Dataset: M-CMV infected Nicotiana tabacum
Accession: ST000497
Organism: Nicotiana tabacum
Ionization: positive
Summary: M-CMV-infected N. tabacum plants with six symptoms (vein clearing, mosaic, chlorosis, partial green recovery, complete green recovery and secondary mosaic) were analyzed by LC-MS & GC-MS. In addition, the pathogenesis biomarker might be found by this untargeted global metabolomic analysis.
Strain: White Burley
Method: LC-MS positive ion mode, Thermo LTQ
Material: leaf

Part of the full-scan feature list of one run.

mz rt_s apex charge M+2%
264.2 1 1.4e4 - -
379.2 1 8.9e3 - -
295.1 12 9.2e3 - -
303.6 25 1.4e4 - -
277.0 31 1.8e4 - -
448.2 31 8.6e3 - -
540.3 31 1.4e4 - -
513.7 31 1.1e4 - -
214.2 31 9.1e3 - -
475.3 32 4.7e4 - -
492.6 32 2.7e4 - -
504.1 32 1.8e4 - -
707.6 32 1.5e4 - -
495.4 32 1.2e4 - -
741.3 32 1.0e4 - -
401.6 32 1.0e4 - -
431.0 32 1.0e4 - -
677.2 32 2.8e4 - -
532.1 32 2.5e4 - -
403.0 32 2.5e4 - -
541.5 32 2.4e4 - -
230.9 32 2.3e4 - -
591.0 32 2.2e4 - -
378.6 32 2.2e4 - -
569.1 32 1.9e4 - -
624.2 32 1.8e4 - -
526.3 32 1.8e4 1 -
425.5 32 1.8e4 - -
785.1 32 1.7e4 - -
598.2 32 1.7e4 - -
560.1 32 1.5e4 - -
260.3 32 1.4e4 - -
558.8 32 1.4e4 - -
553.6 32 1.3e4 - -
593.1 32 1.3e4 - -
575.7 32 1.2e4 - -
797.8 32 1.1e4 - -
487.5 32 9.8e3 - -
435.6 32 9.2e3 - -
528.4 32 8.6e3 - -
420.1 32 3.8e4 - -
467.7 32 3.0e4 - -
676.0 32 2.9e4 - -
661.1 32 2.9e4 - -
268.0 32 2.8e4 - -
520.2 32 2.7e4 - -
531.0 32 2.7e4 - -
276.7 32 2.5e4 - -
366.4 32 2.5e4 - -
497.9 32 2.0e4 - -
942.4 32 2.0e4 - -
733.8 32 2.0e4 - -
762.8 32 2.0e4 - -
848.7 32 2.0e4 - -
827.7 32 2.0e4 - -
430.1 32 1.9e4 - -
261.0 32 1.9e4 - -
642.8 32 1.8e4 - -
434.9 32 1.7e4 - -
638.8 32 1.6e4 - -
653.0 32 1.6e4 - -
681.3 32 1.6e4 - -
562.4 32 1.5e4 - -
756.1 32 1.4e4 - -
940.5 32 1.4e4 - -
639.7 32 1.3e4 - -
945.3 32 1.3e4 - -
735.7 32 1.2e4 - -
510.0 32 1.2e4 - -
948.2 32 1.1e4 - -
469.9 32 1.1e4 - -
561.2 32 1.1e4 - -
609.4 32 9.8e3 - -
817.7 32 9.8e3 - -
436.0 32 9.3e3 - -
388.3 32 8.6e3 - -
203.2 33 4.7e4 - -
192.9 33 4.3e4 - -
198.9 33 3.7e4 - -
129.1 33 3.5e4 - -
900.0 33 3.0e4 - -
262.1 33 3.0e4 - -
161.0 33 2.8e4 - -
620.2 33 2.5e4 - -
417.9 33 2.4e4 - -
518.3 33 2.4e4 - -
603.9 33 2.3e4 - -
274.2 33 2.2e4 - -
545.2 33 2.2e4 - -
539.6 33 2.1e4 - -
819.6 33 2.0e4 - -
866.3 33 1.9e4 - -
265.9 33 1.9e4 - -
468.3 33 1.9e4 - -
390.6 33 1.9e4 - -
442.4 33 1.8e4 - -
957.1 33 1.8e4 - -
683.1 33 1.8e4 - -
814.5 33 1.7e4 - -
813.6 33 1.6e4 - -
711.3 33 1.4e4 - -
621.6 33 1.4e4 - -
552.4 33 1.4e4 - -
692.0 33 1.3e4 - -
648.6 33 1.3e4 - -
240.9 33 1.2e4 - -
370.7 33 1.2e4 - -
864.0 33 1.2e4 1 -
840.9 33 1.1e4 - -
486.0 33 1.1e4 - -
793.7 33 1.1e4 - -
270.2 33 1.0e4 - -
915.2 33 1.0e4 - -
476.2 33 5.2e4 - -
590.0 33 5.0e4 - -
605.0 33 4.9e4 1 -
490.0 33 4.5e4 - -
348.7 33 4.4e4 - -
212.0 33 4.4e4 - -
103.0 33 4.3e4 - -
212.9 33 4.1e4 - -
718.9 33 3.8e4 - -
142.2 33 3.4e4 - -
361.5 33 3.4e4 - -
418.9 33 3.4e4 - -
556.7 33 3.3e4 - -
374.8 33 3.3e4 - -
679.1 33 3.2e4 - -
540.7 33 3.1e4 1 -
411.1 33 3.0e4 - -
504.9 33 2.9e4 - -
575.0 33 2.8e4 - -
654.8 33 2.7e4 - -
445.3 33 2.7e4 - -
482.8 33 2.7e4 - -
547.1 33 2.6e4 - -
548.1 33 2.6e4 - -
492.2 33 2.5e4 - -
626.1 33 2.5e4 - -
529.0 33 2.4e4 - -
222.9 33 2.4e4 - -
238.9 33 2.4e4 - -
705.1 33 2.3e4 1 -
408.2 33 2.1e4 - -
714.0 33 2.1e4 - -
595.2 33 2.1e4 - -
377.3 33 2.1e4 - -
446.2 33 2.0e4 - -
781.8 33 2.0e4 1 -
682.3 33 2.0e4 - -
619.7 33 2.0e4 - -
998.1 33 1.9e4 1 -
320.4 33 1.9e4 - -
567.8 33 1.9e4 - -
546.2 33 1.9e4 - -
240.6 33 1.9e4 - -
266.9 33 1.9e4 - -
812.5 33 1.8e4 - -
530.1 33 1.7e4 - -
661.7 33 1.7e4 - -
434.7 33 1.7e4 - -
668.0 33 1.6e4 - -
394.5 33 1.6e4 - -
433.1 33 1.6e4 - -
414.1 33 1.6e4 - -
668.5 33 1.5e4 - -
687.3 33 1.5e4 - -
923.8 33 1.5e4 - -
417.1 33 1.5e4 - -
675.1 33 1.5e4 - -
873.1 33 1.4e4 - -
967.6 33 1.4e4 - -
776.9 33 1.4e4 - -
431.6 33 1.4e4 - -
992.6 33 1.4e4 1 -
956.2 33 1.4e4 - -
774.3 33 1.4e4 - -
479.1 33 1.3e4 - -
500.5 33 1.3e4 - -
355.4 33 1.3e4 - -
571.3 33 1.3e4 - -
644.7 33 1.3e4 - -
897.7 33 1.2e4 - -
729.3 33 1.1e4 - -
984.2 33 1.1e4 - -
871.2 33 1.0e4 - -
894.4 33 1.0e4 - -
189.9 33 1.0e4 - -
384.3 33 1.0e4 - -
313.1 33 9.9e3 - -
332.6 33 9.5e3 - -
264.0 34 5.0e4 - -
160.1 34 4.1e4 - -
379.5 34 3.6e4 - -
182.9 34 3.4e4 - -
178.0 34 3.4e4 - -
483.6 34 3.2e4 - -
702.9 34 3.2e4 - -
576.2 34 3.1e4 - -
466.6 34 3.1e4 - -
